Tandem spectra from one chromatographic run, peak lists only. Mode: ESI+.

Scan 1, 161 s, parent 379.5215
mz:84.0002 int:14, mz:86.0538 int:24, mz:102.0043 int:22, mz:110.0166 int:20, mz:116.0134 int:16, mz:118.0273 int:100, mz:120.0214 int:32, mz:143.0462 int:60, mz:169.0487 int:14, mz:171.0300 int:23, mz:199.0089 int:17, mz:217.0267 int:82, mz:226.9940 int:46, mz:229.0032 int:20, mz:229.0401 int:24, mz:244.0087 int:17, mz:245.0054 int:53, mz:247.0152 int:17, mz:268.0342 int:58, mz:269.0392 int:14, mz:344.0097 int:48, mz:345.0125 int:18

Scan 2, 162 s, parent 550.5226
mz:120.0208 int:4, mz:127.0238 int:4, mz:132.9952 int:4, mz:136.0080 int:28, mz:137.0110 int:2, mz:155.0050 int:18, mz:183.0591 int:8, mz:212.9821 int:9, mz:217.0264 int:14, mz:230.0001 int:100, mz:231.0018 int:10, mz:235.0286 int:16, mz:236.0302 int:2, mz:240.0523 int:2, mz:245.0072 int:8, mz:252.0102 int:4, mz:263.0097 int:8, mz:337.0573 int:13, mz:360.0156 int:3, mz:365.0384 int:19, mz:366.0424 int:4, mz:399.0065 int:4

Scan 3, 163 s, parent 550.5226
mz:120.0211 int:4, mz:127.0237 int:5, mz:132.9953 int:4, mz:136.0084 int:28, mz:155.0049 int:16, mz:183.0585 int:9, mz:212.9821 int:9, mz:217.0267 int:13, mz:230.0004 int:100, mz:231.0030 int:11, mz:235.0284 int:15, mz:236.0310 int:2, mz:240.0524 int:3, mz:245.0077 int:8, mz:252.0103 int:4, mz:263.0091 int:8, mz:337.0586 int:14, mz:338.0603 int:2, mz:360.0159 int:3, mz:365.0392 int:19, mz:366.0404 int:4, mz:399.0070 int:4

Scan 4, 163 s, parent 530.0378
mz:120.0213 int:9, mz:127.0236 int:33, mz:155.0049 int:25, mz:156.0089 int:2, mz:217.0283 int:2, mz:229.0419 int:100, mz:230.0444 int:12, mz:274.0205 int:4, mz:283.9977 int:3, mz:301.9998 int:11, mz:376.0384 int:7, mz:399.0057 int:4, mz:530.0355 int:12

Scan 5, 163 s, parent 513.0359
mz:84.0026 int:7, mz:86.0542 int:4, mz:101.0211 int:4, mz:120.0214 int:15, mz:125.9923 int:5, mz:147.9880 int:3, mz:167.0357 int:4, mz:171.0649 int:28, mz:195.0166 int:6, mz:199.0462 int:15, mz:208.9895 int:3, mz:217.0268 int:13, mz:226.9914 int:6, mz:244.9932 int:100, mz:245.9955 int:12, mz:292.0218 int:5, mz:342.0135 int:10, mz:427.0619 int:4, mz:455.0425 int:13, mz:456.0463 int:3, mz:472.0609 int:5, mz:486.0323 int:3

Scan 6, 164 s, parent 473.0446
mz:86.0549 int:5, mz:110.0166 int:3, mz:116.0146 int:7, mz:120.0187 int:5, mz:127.0224 int:2, mz:136.0081 int:4, mz:183.0598 int:2, mz:216.9803 int:2, mz:217.0260 int:15, mz:228.9831 int:3, mz:229.0419 int:100, mz:229.9939 int:2, mz:230.0477 int:8, mz:245.0075 int:12, mz:376.0380 int:5, mz:473.0455 int:5

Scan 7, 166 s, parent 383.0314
mz:84.0032 int:5, mz:86.0541 int:33, mz:116.0127 int:100, mz:117.0163 int:8, mz:119.0042 int:8, mz:120.0194 int:6, mz:122.0112 int:5, mz:134.0063 int:33, mz:136.0204 int:11, mz:138.0190 int:5, mz:182.0009 int:6, mz:204.0534 int:5, mz:211.0136 int:6, mz:211.0399 int:6, mz:238.0125 int:8, mz:240.0380 int:5, mz:247.0302 int:7, mz:255.0330 int:22, mz:275.0135 int:9, mz:298.9996 int:32, mz:323.0121 int:5, mz:381.0369 int:8

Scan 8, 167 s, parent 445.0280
mz:86.0540 int:6, mz:91.0090 int:4, mz:118.9905 int:5, mz:120.0214 int:11, mz:127.0244 int:10, mz:136.0088 int:100, mz:137.0117 int:14, mz:155.0052 int:22, mz:217.0276 int:27, mz:229.0429 int:63, mz:230.0450 int:7, mz:235.0298 int:60, mz:236.0315 int:8, mz:245.0088 int:22, mz:263.0112 int:17, mz:286.0381 int:16, mz:337.0619 int:5, mz:360.0191 int:5, mz:383.0429 int:59, mz:384.0462 int:11, mz:399.0091 int:33, mz:400.0129 int:7

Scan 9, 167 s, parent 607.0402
mz:86.0541 int:8, mz:120.0210 int:9, mz:132.9952 int:7, mz:136.0102 int:23, mz:155.0050 int:14, mz:183.0598 int:14, mz:185.0747 int:10, mz:212.9836 int:8, mz:213.0560 int:14, mz:217.0270 int:16, mz:229.0439 int:5, mz:230.0017 int:100, mz:231.0018 int:11, mz:231.0463 int:5, mz:245.0099 int:6, mz:252.0099 int:5, mz:259.0286 int:14, mz:287.0128 int:12, mz:337.0581 int:8, mz:365.0411 int:10, mz:376.0396 int:6, mz:594.0366 int:7

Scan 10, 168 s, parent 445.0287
mz:86.0538 int:8, mz:118.9912 int:6, mz:120.0220 int:12, mz:127.0247 int:14, mz:136.0087 int:100, mz:137.0110 int:10, mz:155.0058 int:18, mz:217.0277 int:25, mz:218.0307 int:4, mz:229.0431 int:58, mz:230.0469 int:7, mz:235.0301 int:58, mz:236.0333 int:8, mz:245.0086 int:21, mz:263.0110 int:16, mz:286.0369 int:16, mz:360.0176 int:4, mz:365.0396 int:3, mz:383.0431 int:55, mz:384.0464 int:12, mz:399.0095 int:32, mz:400.0113 int:7

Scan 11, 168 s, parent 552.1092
mz:86.0540 int:15, mz:116.0115 int:3, mz:136.0093 int:6, mz:155.0065 int:3, mz:183.0604 int:26, mz:211.0416 int:28, mz:212.0424 int:4, mz:217.0259 int:3, mz:229.0430 int:100, mz:230.0022 int:13, mz:230.0462 int:11, mz:235.0318 int:4, mz:306.0674 int:4, mz:324.0704 int:21, mz:325.0725 int:4, mz:342.0721 int:9, mz:343.0761 int:3, mz:365.0452 int:5, mz:421.0805 int:3, mz:439.0777 int:7, mz:550.4990 int:4, mz:552.1075 int:65

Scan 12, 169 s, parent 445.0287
mz:86.0536 int:9, mz:118.9900 int:5, mz:120.0217 int:7, mz:127.0243 int:12, mz:136.0095 int:100, mz:137.0118 int:13, mz:155.0052 int:20, mz:217.0275 int:23, mz:229.0428 int:57, mz:230.0465 int:7, mz:235.0290 int:42, mz:236.0342 int:9, mz:245.0088 int:21, mz:246.0133 int:4, mz:263.0111 int:16, mz:286.0384 int:12, mz:302.0015 int:3, mz:360.0153 int:3, mz:383.0435 int:49, mz:384.0436 int:11, mz:399.0080 int:25, mz:400.0083 int:7

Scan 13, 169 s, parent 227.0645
mz:84.0406 int:3, mz:86.0547 int:65, mz:87.0585 int:2, mz:97.0192 int:3, mz:98.0224 int:3, mz:98.0525 int:4, mz:114.0346 int:11, mz:124.9799 int:4, mz:126.0274 int:4, mz:129.0418 int:2, mz:135.0123 int:2, mz:148.0047 int:3, mz:154.0843 int:34, mz:155.0497 int:3, mz:158.0253 int:3, mz:168.9931 int:3, mz:182.0656 int:18, mz:183.0082 int:3, mz:199.0807 int:24, mz:200.0757 int:3, mz:210.9404 int:3, mz:227.0654 int:100

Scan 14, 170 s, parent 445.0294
mz:86.0551 int:6, mz:116.0153 int:8, mz:120.0209 int:8, mz:127.0245 int:12, mz:136.0091 int:100, mz:137.0106 int:10, mz:155.0056 int:15, mz:217.0282 int:28, mz:229.0431 int:66, mz:230.0455 int:9, mz:235.0304 int:61, mz:236.0320 int:9, mz:245.0093 int:25, mz:246.0097 int:4, mz:263.0129 int:21, mz:286.0372 int:13, mz:360.0165 int:5, mz:383.0441 int:60, mz:384.0446 int:17, mz:399.0088 int:38, mz:400.0110 int:9, mz:417.0150 int:5

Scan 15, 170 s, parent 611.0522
mz:84.0028 int:5, mz:86.0542 int:15, mz:101.0211 int:7, mz:120.0219 int:11, mz:167.0366 int:5, mz:169.0516 int:28, mz:195.0183 int:7, mz:197.0327 int:28, mz:217.0280 int:10, mz:229.0445 int:4, mz:230.0014 int:4, mz:244.9947 int:100, mz:245.9978 int:11, mz:295.0477 int:7, mz:296.0534 int:18, mz:342.0163 int:9, mz:354.9902 int:5, mz:395.0733 int:12, mz:455.0443 int:6, mz:492.0808 int:4, mz:583.0434 int:16, mz:584.0494 int:5

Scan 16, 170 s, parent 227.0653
mz:86.0545 int:50, mz:87.0543 int:4, mz:98.0511 int:5, mz:112.9821 int:5, mz:114.0356 int:13, mz:115.0405 int:3, mz:154.0845 int:33, mz:155.0858 int:8, mz:171.0325 int:2, mz:171.9929 int:3, mz:181.0051 int:3, mz:181.0434 int:4, mz:181.0768 int:4, mz:182.0642 int:18, mz:182.9951 int:4, mz:183.0651 int:6, mz:184.0732 int:3, mz:199.0815 int:25, mz:199.9786 int:3, mz:200.0873 int:2, mz:210.0294 int:2, mz:227.0644 int:100

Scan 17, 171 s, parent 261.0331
mz:86.0544 int:29, mz:91.0103 int:4, mz:103.0045 int:2, mz:114.0352 int:4, mz:120.0220 int:100, mz:121.0247 int:8, mz:136.0104 int:2, mz:148.0045 int:2, mz:170.0226 int:2, mz:188.0533 int:16, mz:216.0342 int:12, mz:233.0526 int:16, mz:234.0554 int:4, mz:261.0334 int:82

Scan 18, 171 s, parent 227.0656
mz:86.0538 int:56, mz:87.0556 int:2, mz:98.0493 int:7, mz:111.0127 int:2, mz:112.0606 int:2, mz:114.0345 int:14, mz:114.0568 int:5, mz:114.9973 int:2, mz:122.0335 int:2, mz:124.9993 int:2, mz:126.0308 int:4, mz:135.0125 int:2, mz:154.0820 int:15, mz:171.0305 int:2, mz:182.0640 int:14, mz:183.0657 int:4, mz:199.0474 int:2, mz:199.0822 int:9, mz:200.0864 int:2, mz:210.0362 int:2, mz:211.0052 int:2, mz:227.0655 int:100

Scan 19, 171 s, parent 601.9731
mz:86.0551 int:22, mz:116.0145 int:62, mz:120.0222 int:26, mz:136.0102 int:19, mz:144.0336 int:22, mz:159.9727 int:23, mz:166.9999 int:22, mz:183.0582 int:14, mz:217.0275 int:100, mz:218.0338 int:17, mz:229.0414 int:17, mz:230.0016 int:22, mz:244.0110 int:12, mz:245.0062 int:73, mz:246.0141 int:13, mz:263.0110 int:20, mz:339.9670 int:66, mz:360.0190 int:96, mz:361.0150 int:22, mz:458.9846 int:36, mz:486.9627 int:22, mz:583.0487 int:15

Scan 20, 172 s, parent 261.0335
mz:86.0554 int:22, mz:87.0603 int:5, mz:91.0120 int:5, mz:98.0118 int:2, mz:103.0040 int:5, mz:112.9815 int:2, mz:113.9857 int:6, mz:114.0339 int:4, mz:120.0217 int:100, mz:121.0247 int:4, mz:128.0054 int:2, mz:132.0146 int:3, mz:136.0085 int:2, mz:170.0268 int:3, mz:188.0513 int:20, mz:189.0555 int:3, mz:216.0313 int:10, mz:217.0406 int:2, mz:233.0530 int:20, mz:261.0341 int:61

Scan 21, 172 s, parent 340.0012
mz:86.0548 int:8, mz:106.9972 int:7, mz:116.0145 int:11, mz:120.0234 int:3, mz:150.9798 int:3, mz:166.9919 int:2, mz:167.9716 int:12, mz:167.9993 int:3, mz:185.0169 int:3, mz:190.0052 int:4, mz:194.9969 int:5, mz:210.0207 int:5, mz:212.0152 int:22, mz:215.0121 int:3, mz:217.9859 int:4, mz:218.9922 int:6, mz:233.0024 int:6, mz:234.0112 int:75, mz:235.0113 int:4, mz:312.0191 int:3, mz:325.0481 int:6, mz:340.0015 int:100

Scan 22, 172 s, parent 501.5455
mz:86.0544 int:43, mz:116.0134 int:6, mz:120.0216 int:18, mz:127.0253 int:9, mz:136.0093 int:65, mz:137.0119 int:6, mz:155.0059 int:26, mz:185.0748 int:61, mz:213.0572 int:37, mz:217.0306 int:28, mz:229.0438 int:100, mz:230.0486 int:11, mz:233.0162 int:7, mz:245.0108 int:21, mz:260.9960 int:9, mz:286.0363 int:21, mz:358.0405 int:6, mz:376.0404 int:8, mz:383.0445 int:49, mz:384.0455 int:12, mz:399.0120 int:21, mz:407.9929 int:10

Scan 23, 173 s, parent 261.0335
mz:86.0559 int:31, mz:91.0120 int:11, mz:98.0127 int:5, mz:103.0049 int:17, mz:112.9791 int:13, mz:114.0358 int:4, mz:120.0214 int:100, mz:144.0065 int:5, mz:146.0336 int:4, mz:148.0040 int:6, mz:149.0359 int:4, mz:180.0364 int:6, mz:188.0523 int:40, mz:198.0448 int:8, mz:205.9960 int:4, mz:216.0332 int:7, mz:219.9885 int:5, mz:220.0056 int:8, mz:233.0522 int:18, mz:234.0196 int:5, mz:234.0529 int:10, mz:261.0358 int:64

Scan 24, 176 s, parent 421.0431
mz:86.0539 int:2, mz:151.0497 int:63, mz:152.0533 int:7, mz:179.0326 int:10, mz:207.0133 int:100, mz:208.0152 int:8, mz:215.0357 int:57, mz:216.0400 int:4, mz:229.0425 int:3

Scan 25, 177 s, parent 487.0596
mz:86.0562 int:6, mz:105.0194 int:13, mz:120.0221 int:10, mz:129.0082 int:6, mz:130.0019 int:11, mz:132.0167 int:70, mz:133.0218 int:5, mz:144.0094 int:6, mz:146.0259 int:6, mz:188.0533 int:81, mz:189.0553 int:7, mz:215.0356 int:100, mz:216.0390 int:5, mz:229.0245 int:17, mz:245.0457 int:29, mz:246.0562 int:6, mz:272.0304 int:6, mz:273.0300 int:43, mz:274.0312 int:7, mz:374.0291 int:46, mz:375.0318 int:12, mz:487.0595 int:50

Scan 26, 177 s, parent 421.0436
mz:86.0564 int:8, mz:100.0530 int:6, mz:133.0372 int:6, mz:136.0346 int:9, mz:151.0500 int:79, mz:152.0558 int:14, mz:179.0309 int:19, mz:180.0232 int:8, mz:183.9841 int:10, mz:190.9944 int:6, mz:207.0137 int:100, mz:208.0182 int:13, mz:212.0240 int:7, mz:215.0363 int:86, mz:216.0416 int:11, mz:228.9860 int:9, mz:229.0408 int:14, mz:233.0303 int:6, mz:244.0239 int:7, mz:261.0078 int:9, mz:337.6835 int:6, mz:406.0228 int:7

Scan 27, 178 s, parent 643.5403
mz:86.0549 int:13, mz:101.0228 int:7, mz:120.0240 int:11, mz:195.0197 int:6, mz:199.0112 int:12, mz:213.0573 int:7, mz:217.0299 int:7, mz:226.9948 int:29, mz:229.0080 int:6, mz:241.0372 int:11, mz:245.0091 int:8, mz:326.0160 int:9, mz:342.0202 int:16, mz:344.0182 int:100, mz:345.0221 int:16, mz:455.0473 int:14, mz:456.0513 int:6, mz:472.0246 int:7, mz:472.0638 int:6, mz:583.0480 int:48, mz:584.0479 int:14, mz:641.0257 int:6

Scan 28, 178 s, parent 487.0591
mz:86.0561 int:13, mz:98.0509 int:7, mz:105.0186 int:20, mz:116.0129 int:7, mz:117.0040 int:6, mz:120.0224 int:13, mz:129.0104 int:9, mz:129.9981 int:6, mz:132.0173 int:73, mz:133.0192 int:5, mz:146.0285 int:8, mz:188.0530 int:73, mz:189.0566 int:9, mz:215.0362 int:100, mz:216.0378 int:12, mz:229.0261 int:16, mz:245.0486 int:20, mz:273.0281 int:47, mz:374.0271 int:52, mz:375.0296 int:18, mz:388.0377 int:6, mz:487.0579 int:35

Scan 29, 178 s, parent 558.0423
mz:86.0558 int:20, mz:125.9945 int:10, mz:133.9574 int:11, mz:148.0425 int:6, mz:150.9774 int:59, mz:151.9607 int:18, mz:162.9717 int:30, mz:183.0617 int:9, mz:195.0174 int:7, mz:199.0117 int:8, mz:207.0118 int:6, mz:215.0355 int:40, mz:219.0079 int:36, mz:220.0097 int:6, mz:229.0474 int:18, mz:236.0269 int:100, mz:237.0251 int:17, mz:245.0052 int:7, mz:264.0062 int:33, mz:328.9845 int:9, mz:409.0484 int:7, mz:537.0457 int:6

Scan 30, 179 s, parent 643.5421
mz:86.0548 int:21, mz:120.0248 int:26, mz:154.0143 int:15, mz:155.0137 int:12, mz:183.0249 int:13, mz:199.0113 int:18, mz:213.0604 int:14, mz:216.0244 int:14, mz:217.0286 int:22, mz:226.9964 int:36, mz:229.0041 int:12, mz:229.0497 int:20, mz:241.0411 int:13, mz:244.0128 int:15, mz:245.0088 int:15, mz:287.0500 int:12, mz:342.0217 int:21, mz:344.0167 int:100, mz:345.0235 int:16, mz:427.0690 int:14, mz:583.0455 int:58, mz:584.0452 int:17

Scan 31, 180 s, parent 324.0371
mz:120.0199 int:2, mz:121.0170 int:2, mz:133.0144 int:1, mz:136.0343 int:2, mz:137.0053 int:12, mz:138.0116 int:2, mz:149.0008 int:2, mz:150.0064 int:6, mz:151.0166 int:4, mz:151.0496 int:11, mz:152.0133 int:1, mz:152.0517 int:1, mz:167.0396 int:3, mz:177.9875 int:6, mz:179.0322 int:35, mz:180.0344 int:6, mz:194.0409 int:2, mz:207.0141 int:22, mz:208.0185 int:2, mz:240.0230 int:1, mz:295.0159 int:1, mz:324.0377 int:100

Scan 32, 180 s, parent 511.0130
mz:130.0026 int:27, mz:131.0056 int:3, mz:157.9839 int:2, mz:227.0093 int:51, mz:228.0113 int:8, mz:229.0450 int:17, mz:230.0495 int:4, mz:254.9911 int:100, mz:255.9935 int:15, mz:282.9729 int:42, mz:283.9772 int:7, mz:379.9768 int:5

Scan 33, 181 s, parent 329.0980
mz:85.0608 int:1, mz:112.0335 int:6, mz:113.0142 int:2, mz:114.0489 int:2, mz:115.0329 int:2, mz:116.0139 int:12, mz:140.0169 int:2, mz:151.0154 int:2, mz:158.0143 int:7, mz:159.0205 int:2, mz:172.0887 int:2, mz:175.0353 int:8, mz:183.9761 int:2, mz:207.9500 int:2, mz:235.9533 int:2, mz:270.0768 int:8, mz:270.1132 int:2, mz:284.9967 int:2, mz:303.0096 int:2, mz:312.0831 int:7, mz:315.9784 int:2, mz:329.0978 int:100

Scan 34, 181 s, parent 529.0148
mz:130.0026 int:47, mz:131.0065 int:6, mz:157.9841 int:5, mz:209.0067 int:3, mz:227.0095 int:81, mz:228.0126 int:16, mz:229.0465 int:24, mz:230.0474 int:3, mz:254.9911 int:100, mz:255.9938 int:19, mz:282.9727 int:62, mz:283.9773 int:11, mz:379.9810 int:14, mz:380.9849 int:3

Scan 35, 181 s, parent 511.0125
mz:130.0026 int:32, mz:131.0068 int:3, mz:227.0098 int:57, mz:228.0132 int:8, mz:229.0463 int:22, mz:230.0455 int:3, mz:254.9910 int:100, mz:255.9945 int:20, mz:282.9730 int:41, mz:283.9758 int:6, mz:379.9807 int:6

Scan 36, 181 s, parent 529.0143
mz:116.0136 int:3, mz:130.0033 int:39, mz:131.0060 int:4, mz:134.0326 int:2, mz:227.0092 int:76, mz:228.0114 int:12, mz:229.0468 int:22, mz:254.9912 int:100, mz:255.9939 int:16, mz:256.9946 int:2, mz:282.9728 int:49, mz:283.9752 int:8, mz:379.9807 int:13, mz:380.9823 int:3

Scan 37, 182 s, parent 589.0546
mz:86.0557 int:6, mz:116.0138 int:4, mz:132.9749 int:4, mz:133.9597 int:7, mz:150.9781 int:31, mz:151.9644 int:10, mz:162.9738 int:18, mz:183.9872 int:28, mz:215.0363 int:4, mz:219.0071 int:31, mz:220.0126 int:4, mz:229.0454 int:28, mz:236.0283 int:45, mz:237.0291 int:5, mz:244.9958 int:6, mz:264.0082 int:39, mz:265.0121 int:6, mz:318.9940 int:9, mz:326.0528 int:100, mz:327.0556 int:18, mz:346.9758 int:8, mz:361.0147 int:4

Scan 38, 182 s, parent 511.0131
mz:130.0028 int:28, mz:157.9849 int:2, mz:227.0080 int:54, mz:228.0103 int:5, mz:229.0463 int:23, mz:230.0473 int:4, mz:254.9913 int:100, mz:255.9956 int:16, mz:282.9730 int:43, mz:283.9761 int:8, mz:379.9782 int:6

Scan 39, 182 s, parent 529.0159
mz:86.0568 int:4, mz:116.0150 int:4, mz:127.0243 int:2, mz:130.0030 int:35, mz:131.0049 int:3, mz:157.9832 int:3, mz:183.0604 int:4, mz:209.0051 int:2, mz:210.0064 int:2, mz:227.0092 int:84, mz:228.0143 int:12, mz:229.0430 int:23, mz:230.0503 int:2, mz:244.9988 int:3, mz:254.9928 int:100, mz:255.9940 int:15, mz:280.0121 int:2, mz:282.9726 int:52, mz:283.9727 int:11, mz:379.9811 int:10, mz:380.9833 int:3, mz:527.0372 int:3

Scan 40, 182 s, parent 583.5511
mz:84.0038 int:19, mz:86.0544 int:26, mz:114.0357 int:38, mz:116.0146 int:18, mz:120.0226 int:35, mz:150.9794 int:23, mz:154.0122 int:37, mz:162.9716 int:17, mz:195.0208 int:26, mz:213.0585 int:46, mz:217.0291 int:37, mz:223.0040 int:18, mz:226.9955 int:35, mz:229.0459 int:28, mz:230.0033 int:84, mz:244.0090 int:24, mz:245.0039 int:29, mz:326.0555 int:22, mz:344.0167 int:62, mz:360.0204 int:100, mz:361.0234 int:18, mz:455.0501 int:24

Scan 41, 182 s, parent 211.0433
mz:86.0524 int:26, mz:98.0129 int:10, mz:111.0308 int:4, mz:114.0360 int:16, mz:127.0267 int:5, mz:132.9867 int:6, mz:138.0619 int:13, mz:144.0133 int:5, mz:148.0039 int:8, mz:154.0042 int:10, mz:155.0099 int:7, mz:164.0276 int:7, mz:165.9568 int:6, mz:183.0724 int:5, mz:184.9709 int:7, mz:194.0249 int:5, mz:200.9717 int:8, mz:211.0440 int:100

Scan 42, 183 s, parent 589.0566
mz:86.0545 int:9, mz:116.0129 int:9, mz:150.9763 int:19, mz:151.9612 int:7, mz:154.0497 int:7, mz:162.9714 int:18, mz:183.0633 int:10, mz:183.9882 int:47, mz:215.0401 int:9, mz:219.0087 int:23, mz:229.0468 int:36, mz:230.0014 int:12, mz:236.0265 int:48, mz:237.0113 int:5, mz:237.0335 int:6, mz:244.9954 int:7, mz:264.0091 int:28, mz:318.9940 int:24, mz:326.0523 int:100, mz:327.0560 int:23, mz:346.9727 int:9, mz:359.9922 int:6

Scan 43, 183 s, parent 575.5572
mz:86.0560 int:25, mz:98.0493 int:37, mz:116.0150 int:13, mz:120.0234 int:26, mz:125.9954 int:14, mz:195.0202 int:12, mz:197.0703 int:56, mz:199.0136 int:24, mz:215.0377 int:22, mz:217.0334 int:13, mz:225.0517 int:40, mz:226.9949 int:47, mz:229.0121 int:12, mz:229.0459 int:30, mz:233.0170 int:13, mz:245.0042 int:15, mz:342.0211 int:39, mz:344.0211 int:100, mz:345.0179 int:25, mz:455.0499 int:33, mz:472.0704 int:15, mz:555.0688 int:12

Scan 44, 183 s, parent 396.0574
mz:86.0567 int:11, mz:116.0141 int:7, mz:126.0326 int:6, mz:154.0138 int:5, mz:156.0103 int:5, mz:167.9980 int:10, mz:181.9994 int:6, mz:185.0177 int:27, mz:194.9999 int:23, mz:197.0119 int:5, mz:210.0239 int:7, mz:212.0181 int:100, mz:213.0205 int:14, mz:222.9784 int:9, mz:229.0468 int:69, mz:230.0508 int:7, mz:239.9969 int:6, mz:280.0499 int:7, mz:325.0458 int:16, mz:353.0306 int:39, mz:354.0377 int:6, mz:394.0497 int:8

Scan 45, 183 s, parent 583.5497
mz:86.0560 int:52, mz:114.0356 int:33, mz:120.0268 int:35, mz:154.0130 int:61, mz:163.9649 int:35, mz:183.0629 int:48, mz:195.0209 int:35, mz:213.0589 int:47, mz:226.9954 int:36, mz:229.0466 int:41, mz:230.0062 int:96, mz:231.0145 int:100, mz:241.0397 int:51, mz:244.0134 int:34, mz:258.9961 int:35, mz:263.0135 int:39, mz:303.0653 int:37, mz:328.9963 int:33, mz:344.0184 int:58, mz:360.0198 int:91, mz:361.0224 int:32, mz:455.0509 int:37

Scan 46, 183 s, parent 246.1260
mz:86.0559 int:1, mz:98.0132 int:2, mz:105.0193 int:2, mz:106.0367 int:2, mz:111.9749 int:3, mz:120.0231 int:2, mz:137.9557 int:2, mz:143.0059 int:3, mz:153.9973 int:3, mz:154.0699 int:2, mz:156.0026 int:2, mz:158.0183 int:2, mz:166.9939 int:5, mz:170.0143 int:2, mz:171.9779 int:2, mz:180.0207 int:2, mz:182.0078 int:4, mz:200.0153 int:3, mz:202.0272 int:2, mz:228.1231 int:4, mz:242.8971 int:1, mz:246.1264 int:100

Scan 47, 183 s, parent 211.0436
mz:86.0558 int:23, mz:98.0058 int:5, mz:99.0123 int:6, mz:109.0507 int:9, mz:114.0415 int:12, mz:135.0481 int:11, mz:137.0323 int:8, mz:138.0348 int:9, mz:138.0610 int:25, mz:147.0460 int:9, mz:154.0004 int:26, mz:155.0813 int:13, mz:156.0879 int:13, mz:165.0604 int:16, mz:166.0489 int:9, mz:183.0095 int:8, mz:183.0594 int:19, mz:184.0626 int:7, mz:184.9697 int:13, mz:191.0428 int:7, mz:196.9973 int:5, mz:211.0447 int:100

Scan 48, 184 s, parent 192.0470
mz:79.0178 int:13, mz:88.0176 int:5, mz:88.0348 int:11, mz:104.0123 int:3, mz:104.9026 int:4, mz:105.0203 int:100, mz:106.0217 int:5, mz:122.0389 int:78, mz:123.0421 int:3, mz:134.9809 int:5, mz:135.0247 int:4, mz:137.9992 int:4, mz:192.0468 int:69

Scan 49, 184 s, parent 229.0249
mz:93.9821 int:11, mz:104.9787 int:6, mz:107.0160 int:6, mz:107.9926 int:89, mz:122.0370 int:12, mz:125.0058 int:6, mz:126.0179 int:6, mz:130.0018 int:6, mz:131.0106 int:9, mz:138.0177 int:7, mz:148.0028 int:38, mz:149.0163 int:10, mz:162.0137 int:6, mz:163.8578 int:6, mz:181.0117 int:6, mz:182.0102 int:7, mz:186.0098 int:8, mz:186.8835 int:9, mz:194.9629 int:6, mz:203.9317 int:6, mz:211.0217 int:9, mz:229.0257 int:100

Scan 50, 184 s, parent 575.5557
mz:84.0032 int:20, mz:86.0546 int:20, mz:98.0490 int:21, mz:116.0139 int:30, mz:120.0249 int:51, mz:154.0131 int:25, mz:195.0202 int:33, mz:197.0696 int:71, mz:199.0159 int:30, mz:215.0361 int:24, mz:217.0304 int:22, mz:225.0534 int:22, mz:229.0084 int:27, mz:229.0450 int:50, mz:230.0013 int:25, mz:245.0092 int:41, mz:247.0263 int:56, mz:342.0198 int:36, mz:344.0193 int:100, mz:345.0212 int:24, mz:455.0522 int:34, mz:456.0540 int:18

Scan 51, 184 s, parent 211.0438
mz:86.0557 int:11, mz:98.0098 int:6, mz:108.0157 int:4, mz:109.0215 int:3, mz:114.0502 int:4, mz:124.0281 int:5, mz:131.0168 int:3, mz:135.0454 int:4, mz:138.0569 int:3, mz:148.9844 int:3, mz:153.0321 int:5, mz:153.9994 int:7, mz:155.0805 int:2, mz:156.0862 int:4, mz:166.0445 int:2, mz:183.0512 int:5, mz:192.0677 int:4, mz:192.9799 int:2, mz:194.0210 int:5, mz:209.0650 int:6, mz:209.1667 int:2, mz:211.0435 int:100

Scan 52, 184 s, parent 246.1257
mz:88.0326 int:17, mz:103.9998 int:8, mz:120.0224 int:22, mz:129.0090 int:9, mz:143.0044 int:15, mz:144.0126 int:17, mz:153.9931 int:9, mz:155.0015 int:12, mz:156.0082 int:34, mz:168.0000 int:13, mz:172.0294 int:13, mz:182.0134 int:25, mz:183.0217 int:11, mz:183.9611 int:8, mz:188.0179 int:8, mz:193.0817 int:11, mz:200.0119 int:22, mz:201.9919 int:13, mz:215.9826 int:10, mz:217.9911 int:8, mz:227.9954 int:23, mz:246.1247 int:100

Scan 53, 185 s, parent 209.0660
mz:98.0142 int:4, mz:107.0130 int:3, mz:117.0367 int:3, mz:121.0189 int:15, mz:122.0262 int:7, mz:123.0322 int:8, mz:123.9735 int:3, mz:133.0196 int:3, mz:134.0231 int:18, mz:135.0257 int:26, mz:135.0639 int:4, mz:152.0233 int:4, mz:153.0300 int:87, mz:163.0419 int:2, mz:166.0432 int:2, mz:179.0706 int:7, mz:180.0003 int:3, mz:183.0525 int:2, mz:191.0666 int:32, mz:192.0694 int:3, mz:204.8884 int:3, mz:209.0667 int:100

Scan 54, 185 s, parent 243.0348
mz:80.0137 int:6, mz:84.0441 int:7, mz:95.0078 int:6, mz:114.9997 int:5, mz:120.0244 int:14, mz:121.0047 int:5, mz:122.0246 int:17, mz:123.0168 int:5, mz:128.0005 int:5, mz:130.9861 int:5, mz:134.0209 int:17, mz:152.0025 int:6, mz:152.0235 int:23, mz:153.0260 int:6, mz:167.0292 int:6, mz:195.0027 int:12, mz:199.0278 int:6, mz:213.0346 int:8, mz:217.9648 int:5, mz:225.0373 int:28, mz:225.9791 int:6, mz:243.0326 int:100

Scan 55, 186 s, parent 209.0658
mz:95.0041 int:2, mz:108.0078 int:2, mz:115.0543 int:3, mz:122.0340 int:2, mz:123.0358 int:6, mz:134.0218 int:5, mz:135.0275 int:10, mz:135.0522 int:2, mz:137.0405 int:3, mz:147.0222 int:3, mz:151.9985 int:3, mz:153.0285 int:34, mz:154.0294 int:5, mz:161.9391 int:2, mz:166.9696 int:4, mz:179.0680 int:4, mz:190.0074 int:3, mz:190.0300 int:2, mz:191.0286 int:2, mz:191.0666 int:14, mz:192.0663 int:6, mz:209.0651 int:100

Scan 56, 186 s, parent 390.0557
mz:86.0557 int:3, mz:105.0191 int:7, mz:117.0036 int:5, mz:118.0082 int:3, mz:119.0171 int:3, mz:120.0231 int:21, mz:129.0079 int:3, mz:130.0028 int:7, mz:132.0180 int:34, mz:133.0220 int:3, mz:143.0161 int:3, mz:144.0113 int:4, mz:159.0270 int:5, mz:188.0546 int:98, mz:189.0559 int:12, mz:231.0402 int:8, mz:245.0502 int:30, mz:273.0317 int:41, mz:274.0332 int:5, mz:277.0243 int:100, mz:278.0272 int:16, mz:390.0558 int:58

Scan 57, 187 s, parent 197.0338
mz:81.0297 int:10, mz:89.9816 int:13, mz:98.0113 int:6, mz:100.0284 int:13, mz:114.0016 int:7, mz:123.0359 int:18, mz:138.8730 int:7, mz:149.0310 int:12, mz:149.0460 int:11, mz:153.9956 int:8, mz:154.0177 int:7, mz:168.9489 int:4, mz:169.0522 int:8, mz:197.0358 int:100

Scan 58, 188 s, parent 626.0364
mz:116.0158 int:15, mz:159.9749 int:14, mz:177.9770 int:66, mz:178.9800 int:6, mz:183.0625 int:36, mz:184.0659 int:5, mz:187.9568 int:13, mz:205.9589 int:52, mz:206.9620 int:6, mz:211.0448 int:54, mz:212.0461 int:5, mz:229.0466 int:5, mz:273.0064 int:100, mz:274.0080 int:15, mz:300.9880 int:51, mz:301.9913 int:9, mz:326.0540 int:64, mz:327.0576 int:10, mz:397.9956 int:58, mz:398.9992 int:12, mz:483.0426 int:4, mz:511.0267 int:10

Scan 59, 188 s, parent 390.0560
mz:84.0009 int:5, mz:91.0117 int:10, mz:116.0147 int:8, mz:117.0012 int:5, mz:117.0124 int:6, mz:119.0170 int:9, mz:120.0247 int:21, mz:130.0004 int:12, mz:132.0175 int:47, mz:133.0218 int:9, mz:188.0542 int:100, mz:189.0592 int:13, mz:230.9850 int:5, mz:231.0417 int:11, mz:233.0189 int:5, mz:245.0523 int:16, mz:246.0517 int:9, mz:273.0319 int:36, mz:276.9711 int:7, mz:277.0243 int:88, mz:278.0313 int:20, mz:390.0532 int:32

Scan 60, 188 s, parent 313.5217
mz:86.0556 int:19, mz:116.0157 int:65, mz:117.0194 int:5, mz:131.9937 int:5, mz:135.9825 int:2, mz:159.9754 int:19, mz:160.9764 int:3, mz:177.9768 int:100, mz:178.9801 int:10, mz:183.0624 int:6, mz:186.0099 int:4, mz:187.9555 int:11, mz:204.9777 int:2, mz:205.9592 int:51, mz:206.9661 int:3, mz:211.0424 int:2, mz:216.9704 int:3, mz:255.0035 int:3, mz:273.0062 int:89, mz:274.0085 int:12, mz:300.9893 int:48, mz:301.9909 int:7

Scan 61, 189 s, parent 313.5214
mz:86.0554 int:23, mz:116.0152 int:74, mz:131.9931 int:4, mz:159.9741 int:11, mz:177.9771 int:79, mz:178.9797 int:6, mz:179.9801 int:2, mz:183.0632 int:6, mz:186.0102 int:3, mz:186.9754 int:3, mz:187.9569 int:8, mz:204.9752 int:3, mz:205.9589 int:55, mz:206.9609 int:6, mz:216.9679 int:3, mz:230.9801 int:4, mz:255.0037 int:5, mz:273.0065 int:100, mz:274.0090 int:13, mz:300.9880 int:53, mz:301.9900 int:4

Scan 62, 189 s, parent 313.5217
mz:86.0559 int:17, mz:116.0160 int:81, mz:117.0161 int:2, mz:135.9833 int:2, mz:159.9739 int:9, mz:177.9768 int:58, mz:178.9809 int:7, mz:183.0630 int:8, mz:187.9563 int:7, mz:204.9762 int:5, mz:205.9595 int:34, mz:206.9626 int:3, mz:230.9810 int:3, mz:255.0008 int:3, mz:273.0062 int:100, mz:274.0086 int:14, mz:300.9890 int:57, mz:301.9677 int:2, mz:301.9940 int:5

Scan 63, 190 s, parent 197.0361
mz:98.0147 int:10, mz:100.0323 int:8, mz:123.0360 int:8, mz:124.0512 int:6, mz:126.0303 int:4, mz:133.0409 int:6, mz:133.9034 int:7, mz:140.8843 int:6, mz:141.0776 int:7, mz:154.0038 int:6, mz:155.0007 int:8, mz:155.9692 int:6, mz:165.9964 int:12, mz:169.0543 int:5, mz:178.0473 int:4, mz:197.0350 int:100

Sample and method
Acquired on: maXis 4G
Run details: run type: blank
Dataset: AMG Bloom Attack
MassIVE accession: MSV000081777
